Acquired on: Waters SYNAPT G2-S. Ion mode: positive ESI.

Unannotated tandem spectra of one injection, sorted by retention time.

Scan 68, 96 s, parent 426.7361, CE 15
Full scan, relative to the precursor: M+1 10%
strong (>30%): 70.065 84.081 113.008 124.039 135.044 137.059 139.037 146.062 150.076 157.101 164.052 164.071 167.050 172.081 181.062 187.104 187.109 193.066 194.064 196.110 211.076 217.036 222.069 233.028 244.128 245.054 250.012 251.098 251.143 254.103 259.063 269.125 272.174 274.060 297.148 357.168

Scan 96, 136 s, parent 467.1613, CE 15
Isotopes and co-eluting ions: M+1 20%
strong (>30%): 64.973 84.081 120.080 127.036 134.097 137.056 137.084 152.069 158.100 177.057 220.074 242.975 248.160 249.165 252.121 274.154 283.102 294.178 295.167 305.104 305.112 320.113 321.068 338.134 366.112 442.250 451.231
medium (5-30%): 84.045 174.089 190.124 208.085 292.160 309.105 339.084 436.127 450.149

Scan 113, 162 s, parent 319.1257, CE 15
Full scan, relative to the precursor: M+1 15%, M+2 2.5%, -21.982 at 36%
strong (>30%): 85.029 91.054 103.052 117.056 117.072 120.081 121.063 121.074 123.082 128.070 130.064 130.069 131.085 141.022 144.142 146.058 146.097 147.066 148.115 158.061 158.097 163.111 173.064 182.061 184.111 189.138 193.134 194.116 214.139 217.137 233.122 237.034 250.085 256.158 294.178 304.072

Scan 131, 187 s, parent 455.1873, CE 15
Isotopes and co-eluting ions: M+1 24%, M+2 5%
strong (>30%): 275.122 455.186
medium (5-30%): 56.050 91.057 108.081 135.078 144.080 169.097 187.108 189.927 190.090 193.073 196.060 196.990 205.085 209.014 230.150 230.970 261.143 274.154 275.167 276.092 278.111 278.137 279.156 279.767 280.154 281.074 281.172 327.204 369.111 398.142 413.205 413.217 439.226 439.237

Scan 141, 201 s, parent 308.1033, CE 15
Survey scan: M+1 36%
strong (>30%): 67.056 110.048 111.054 120.081 131.049 141.065 146.098 148.114 151.956 152.055 153.109 159.105 182.058 183.065 188.047 188.108 189.052 194.045 206.114 207.055 209.081 211.066 211.099 212.016 223.059 227.022 237.051 239.071 247.062 249.105 264.054 264.163 269.076 286.791 293.170 293.178

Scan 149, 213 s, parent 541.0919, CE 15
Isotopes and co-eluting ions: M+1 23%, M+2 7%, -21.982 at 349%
strong (>30%): 84.044 113.985 180.088 292.084 293.037 293.042 367.112 367.122 541.095
medium (5-30%): 74.023 74.062 104.063 119.048 126.058 137.060 159.112 219.062 223.130 235.108 249.108 260.123 280.121 287.051 305.207 312.122 318.115 318.795 321.111 323.007 331.880 339.176 341.086 349.163 388.127 392.886 462.262

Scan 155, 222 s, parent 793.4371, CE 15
strong (>30%): 84.082 86.095 127.087 129.099 164.922 199.025 205.097 226.112 234.111 243.066 249.143 271.108 286.118 290.988 307.176 336.195 381.133 404.135 423.140 461.225 468.897 530.620 534.311 560.741 570.133 593.791 599.264 605.250 694.851 707.830 713.809 727.841 745.325 753.379 777.375 788.711

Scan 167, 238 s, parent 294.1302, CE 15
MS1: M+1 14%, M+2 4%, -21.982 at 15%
strong (>30%): 84.045 91.055 101.024 103.055 105.068 109.036 116.060 120.974 122.975 126.055 126.093 130.085 137.058 140.055 154.053 158.100 171.067 172.065 176.965 177.036 177.971 184.079 191.018 195.011 208.077 209.095 210.085 210.114 222.093 234.132 235.073 249.286 278.118
medium (5-30%): 120.012 157.068 216.090

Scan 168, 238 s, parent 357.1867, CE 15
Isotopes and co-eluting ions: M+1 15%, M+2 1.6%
strong (>30%): 71.012 91.053 93.070 120.977 130.067 131.085 135.077 144.082 146.045 153.126 155.037 161.132 164.037 164.066 172.064 179.065 180.067 181.100 197.081 217.125 220.073 227.050 228.104 249.843 250.979 258.157 281.043 295.195 296.063 297.035 297.049 299.194 302.065 339.006 354.156 357.188

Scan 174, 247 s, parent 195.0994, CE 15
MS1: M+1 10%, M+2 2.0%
strong (>30%): 80.054 95.048 99.960 107.050 115.055 118.061 121.030 121.062 124.050 124.120 126.066 134.096 135.042 144.095 145.141 149.027 149.136 153.073 156.094 167.073 168.153 182.102 182.111
medium (5-30%): 93.056 113.114 120.043 127.133 130.065 147.928 148.966 151.052 176.985 180.094 183.102

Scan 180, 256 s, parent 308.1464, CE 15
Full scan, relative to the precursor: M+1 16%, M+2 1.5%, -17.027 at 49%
strong (>30%): 246.117 251.125 290.106 308.146
medium (5-30%): 105.073 108.996 116.019 126.024 126.065 130.086 135.057 146.094 149.116 150.090 155.086 161.027 162.057 167.016 173.999 181.019 181.024 191.073 199.080 211.097 214.088 219.080 220.143 233.082 237.056 250.162 250.908 252.130 265.212 270.033 280.061 295.094

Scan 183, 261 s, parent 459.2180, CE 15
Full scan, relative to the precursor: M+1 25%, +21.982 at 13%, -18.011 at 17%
strong (>30%): 243.089 244.095 459.218
medium (5-30%): 98.977 131.015 131.049 157.080 171.083 174.095 183.089 186.077 186.100 199.074 203.057 204.053 206.054 218.037 226.127 232.096 263.128 279.156 281.174 283.060 323.192 341.991 378.155 379.151 379.159
weak (<5%): 122.071 129.045 162.115 237.103 241.095 277.049 379.168 383.143

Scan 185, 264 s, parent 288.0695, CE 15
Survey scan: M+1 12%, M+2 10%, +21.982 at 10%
strong (>30%): 86.005 86.107 91.053 95.022 101.075 128.054 133.063 145.103 151.897 156.056 165.063 166.932 168.979 178.011 179.112 187.004 187.076 189.888 191.109 194.010 202.975 221.049 229.075 229.082 229.098 230.103 230.258 235.061 236.054 241.048 241.053 243.281 244.117 246.152 270.044 275.318

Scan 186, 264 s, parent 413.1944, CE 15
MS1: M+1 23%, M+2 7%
strong (>30%): 65.039 83.081 105.071 133.106 135.085 145.065 147.080 155.018 170.048 170.060 173.084 174.092 179.069 182.084 189.111 190.119 203.054 208.096 221.049 235.132 236.074 236.113 239.054 239.969 253.183 257.161 271.098 293.095 297.042 300.059 302.141 317.055 357.800 372.185 373.199 388.842

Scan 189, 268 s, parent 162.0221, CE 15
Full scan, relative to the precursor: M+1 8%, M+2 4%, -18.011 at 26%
strong (>30%): 87.023 91.056 104.056 119.085 120.082 146.095 147.081 147.121
medium (5-30%): 80.048 81.055 93.054 94.068 103.053 106.074 110.062 120.077 122.085 123.047 128.059 134.095 134.141 136.111 136.115 137.120 148.088 149.089

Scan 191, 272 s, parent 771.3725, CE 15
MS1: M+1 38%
strong (>30%): 187.145 219.130 231.121 237.056 296.117 309.944 316.026 351.734 353.062 387.196 398.073 454.092 536.545 546.168 547.248 562.575 606.262 624.278 628.181 633.569 636.438 651.080 677.231 682.731 712.099 732.264 752.828 754.597 761.315 762.635 764.263 767.873 768.310
medium (5-30%): 72.081 356.230 580.322

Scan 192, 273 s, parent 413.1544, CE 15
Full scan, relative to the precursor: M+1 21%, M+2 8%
strong (>30%): 174.088 189.115 206.064 236.109 237.113 253.141
medium (5-30%): 81.068 85.027 129.067 129.073 131.087 133.051 159.066 166.102 173.084 174.094 175.093 178.021 188.110 194.112 197.012 205.061 207.054 207.068 208.056 220.078 222.083 223.082 253.101 301.081 312.068 316.136 327.092 339.828 385.213 399.998

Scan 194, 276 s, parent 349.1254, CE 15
strong (>30%): 70.065 91.052 105.072 107.051 119.073 120.975 129.066 131.075 141.023 144.081 146.048 152.062 169.103 184.113 188.091 198.095 202.085 204.045 204.811 205.117 208.140 209.084 215.078 218.118 220.134 235.064 241.031 260.014 271.061 273.080 275.106 312.206 318.077 331.205 345.136
medium (5-30%): 117.055

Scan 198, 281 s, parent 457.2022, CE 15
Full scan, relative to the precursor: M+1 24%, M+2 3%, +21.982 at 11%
strong (>30%): 281.172 283.060
medium (5-30%): 70.942 98.985 100.954 110.973 120.082 120.858 122.028 122.974 128.892 140.982 156.982 168.977 170.993 192.002 195.072 203.038 215.039 219.068 224.084 242.091 247.067 257.031 258.035 259.025 259.032 268.043 282.176 284.061 285.103 287.884 297.045 309.175 362.154 376.996

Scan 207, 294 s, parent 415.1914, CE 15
strong (>30%): 87.046 128.034 128.059 148.008 162.054 165.069 184.056 196.017 208.113 213.115 220.167 220.172 221.089 224.070 236.125 236.160 236.168 237.166 237.174 239.098 243.084 243.117 255.126 262.180 272.053 280.054 280.065 289.184 296.166 308.160 315.725 322.144 332.025 353.121 399.180 415.197

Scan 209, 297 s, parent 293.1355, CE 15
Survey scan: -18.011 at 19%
strong (>30%): 80.059 103.055 104.047 107.074 120.972 132.995 133.064 134.987 135.092 143.086 149.006 149.031 152.960 152.997 153.002 153.068 157.065 161.195 162.118 162.983 163.021 166.121 201.084 209.027 209.873 211.866 219.172 229.067 235.813 236.009 247.054 251.097 254.086 255.153 275.124 279.023

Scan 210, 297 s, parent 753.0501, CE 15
strong (>30%): 84.043 86.098 149.105 187.144 207.085 215.136 240.132 267.238 346.116 359.139 379.118 395.190 430.032 452.721 459.402 487.308 533.691 558.769 560.232 567.106 631.596 654.805 671.009 682.660 686.846 705.735 718.295 718.532 722.829 736.695 748.736 753.054
medium (5-30%): 130.049 314.030 317.911 445.199

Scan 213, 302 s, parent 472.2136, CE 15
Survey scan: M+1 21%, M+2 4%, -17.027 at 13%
strong (>30%): 71.085 176.145 289.097 295.156 349.129 351.030 387.884 426.178 472.213
medium (5-30%): 74.096 157.104 181.102 187.836 194.985 202.005 211.078 221.085 225.083 238.060 259.136 261.094 277.139 295.142 305.059 310.155 311.739 318.085 336.966 358.167 369.106 385.930 391.027 395.069 415.187 426.202 459.235

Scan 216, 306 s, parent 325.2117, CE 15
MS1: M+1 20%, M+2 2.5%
strong (>30%): 84.082 164.107 171.027 180.005 190.087 195.024 208.095 220.164 221.176 225.066 252.146 325.214
medium (5-30%): 79.054 110.058 121.075 122.019 123.987 137.025 162.099 182.111 203.162 204.110 223.065 226.119 240.136 241.128 247.090 274.963 279.834 284.089 284.203 285.923 300.001 309.045 314.040 325.207

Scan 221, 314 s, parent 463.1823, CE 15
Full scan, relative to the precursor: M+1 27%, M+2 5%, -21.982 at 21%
strong (>30%): 463.182
medium (5-30%): 139.992 189.083 210.129 287.134
weak (<5%): 84.082 93.057 112.073 119.084 121.084 169.995 187.116 194.101 201.047 202.098 202.120 211.036 211.104 219.135 226.059 226.967 227.108 244.090 244.132 260.107 288.154 291.094 291.160 301.059 301.118 326.800 335.105 340.852 363.110 383.274 448.158

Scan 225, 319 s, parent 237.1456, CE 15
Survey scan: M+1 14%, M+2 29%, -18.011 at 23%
strong (>30%): 115.055 132.904 137.071 149.909 165.070 198.113 237.147
medium (5-30%): 55.935 77.041 80.061 93.035 105.069 107.050 121.063 121.075 121.981 122.017 126.046 130.067 133.906 134.915 143.085 150.917 150.970 152.060 153.066 153.915 154.044 155.018 158.022 177.063 178.055 178.070 186.913 197.109 220.079

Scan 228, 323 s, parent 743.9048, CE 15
strong (>30%): 84.082 113.069 128.105 170.057 213.091 236.137 258.076 282.140 291.127 313.108 328.668 354.170 357.072 407.133 415.275 447.769 473.162 475.771 488.255 520.587 541.042 570.323 596.509 606.760 619.480 632.757 647.323 657.077 674.705 675.284 682.797 689.486 710.370 711.352 729.639 731.344

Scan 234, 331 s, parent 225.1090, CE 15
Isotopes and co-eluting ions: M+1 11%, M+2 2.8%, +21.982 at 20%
strong (>30%): 83.061 97.940 97.968 98.062 98.985 100.932 101.948 105.067 115.051 122.075 128.064 129.068 138.961 140.057 141.063 141.970 144.897 144.988 149.102 149.909 153.077 163.085 165.989 166.921 170.094 179.045 197.062 200.062 200.104 208.259 212.044

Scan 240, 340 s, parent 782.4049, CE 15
strong (>30%): 84.081 110.071 129.102 136.075 240.132 445.722 593.903 628.331 640.205 670.234 699.200 709.595 711.918 725.590 729.726 730.364 733.719 739.549 741.011 742.152 744.298 746.183 747.940 754.651 755.214 759.218 761.091 761.603 763.605 767.982 774.248 776.870 777.675 778.322 780.620 782.410

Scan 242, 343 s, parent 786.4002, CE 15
strong (>30%): 70.065 84.081 129.102 136.078 331.078 641.057 690.792 704.739 725.354 728.849 733.705 741.098 741.234 754.672 759.370 764.275 767.365 770.480 770.650 775.782 776.053 777.138 778.186 779.095 780.094 781.700 782.536 782.628 783.067 783.299 783.683 783.730 784.080 784.521 784.841 786.392

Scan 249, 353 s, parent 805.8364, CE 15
strong (>30%): 84.082 86.097 102.055 110.071 120.080 129.103 324.206 501.519 521.053 590.825 637.217 688.176 714.895 733.870 737.072 739.711 741.070 753.366 759.738 767.611 778.074 780.148 780.400 780.659 780.823 783.501 784.415 784.678 790.330 792.366 792.392 794.525 794.559 796.455 802.560 805.845

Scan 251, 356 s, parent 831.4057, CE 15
strong (>30%): 84.080 86.098 129.102 136.075 169.132 583.311 632.708 658.636 693.352 749.083 756.129 758.868 761.042 761.962 787.385 787.932 791.553 791.626 793.568 801.638 803.384 806.862 808.422 808.795 808.926 809.528 813.869 813.923 814.290 815.255 815.718 820.312 823.988 826.472 828.084 829.125

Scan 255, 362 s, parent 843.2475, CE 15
strong (>30%): 84.046 86.096 102.054 110.072 281.135 644.306 658.999 663.013 669.351 685.615 730.459 743.785 758.574 769.596 774.914 780.404 782.239 786.028 796.233 800.078 801.004 802.202 802.251 804.779 810.655 814.876 815.747 817.178 818.282 828.927 833.502 835.033 835.097 836.057 836.763 843.254

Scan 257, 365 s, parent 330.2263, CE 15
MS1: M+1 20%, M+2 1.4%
strong (>30%): 70.072 81.068 102.035 104.997 120.081 121.064 128.069 129.081 130.064 131.086 132.011 136.073 137.125 144.047 144.135 149.095 152.095 153.070 165.088 165.092 180.003 182.059 195.118 217.168 223.129 226.097 229.080 252.032 257.073 271.090 275.094 279.102 314.036 315.048 317.064 330.228

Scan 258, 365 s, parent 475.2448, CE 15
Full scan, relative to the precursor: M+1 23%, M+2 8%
strong (>30%): 85.028 111.081 175.965 196.132 239.070 258.056 264.147 281.107 299.057 299.088 301.073 346.102
medium (5-30%): 118.035 123.034 131.051 133.087 172.041 189.022 196.045 251.164 251.183 259.060 280.076 293.096 299.049 302.024 315.236 321.147 354.881 365.061 382.153 393.303 417.224 432.356 432.524 461.225

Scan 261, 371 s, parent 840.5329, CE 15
strong (>30%): 86.096 129.102 181.109 186.129 204.113 209.060 225.092 233.098 235.107 240.132 243.143 315.137 368.172 383.166 407.730 494.787 495.364 510.319 516.488 604.321 605.901 637.341 639.813 672.392 683.203 713.333 738.349 745.080 778.354 782.690 799.388 807.444 815.410 829.909 837.172 838.705

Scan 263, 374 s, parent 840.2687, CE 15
strong (>30%): 477.828 505.584 595.162 616.760 632.338 763.817
medium (5-30%): 120.081 129.105 133.066 209.086 223.029 251.124 288.097 309.788 342.182 451.252 460.690 506.425 536.934 561.573 574.309 584.794 594.834 640.300 661.347 723.092 723.929 744.878 764.574 793.423 803.250 805.753 808.418 810.880 814.587 833.117

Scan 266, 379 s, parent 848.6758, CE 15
strong (>30%): 84.081 86.097 110.072 120.081 129.102 177.109 197.131 201.121 201.126 489.779 525.309 548.294 548.782 550.144 613.830 640.313 679.813 681.581 688.332 705.745 726.736 727.896 728.398 765.351 770.639 784.445 784.931 787.398 787.453 809.398 810.101 841.467 846.252
medium (5-30%): 187.109 654.332 727.881

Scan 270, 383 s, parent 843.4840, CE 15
strong (>30%): 70.065 84.081 86.097 136.075 154.161 177.161 213.168 257.259 283.207 336.781 357.679 378.181 395.331 440.326 469.330 470.328 487.334 506.748 534.089 542.543 576.347 690.694 710.301 717.072 751.408 753.825 775.561 790.408 792.857 796.128 796.249 796.622 804.082 822.450 832.694 835.093

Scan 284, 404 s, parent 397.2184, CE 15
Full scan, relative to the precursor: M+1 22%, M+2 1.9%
strong (>30%): 397.219
weak (<5%): 109.065 109.104 127.056 146.062 151.113 159.067 173.084 173.105 174.091 174.102 177.064 185.114 186.091 189.116 193.109 196.095 201.162 203.050 203.058 205.054 206.063 207.052 219.069 220.081 221.081 228.175 236.106 282.153 316.315 335.262 338.068 356.082 358.148 379.240 379.249
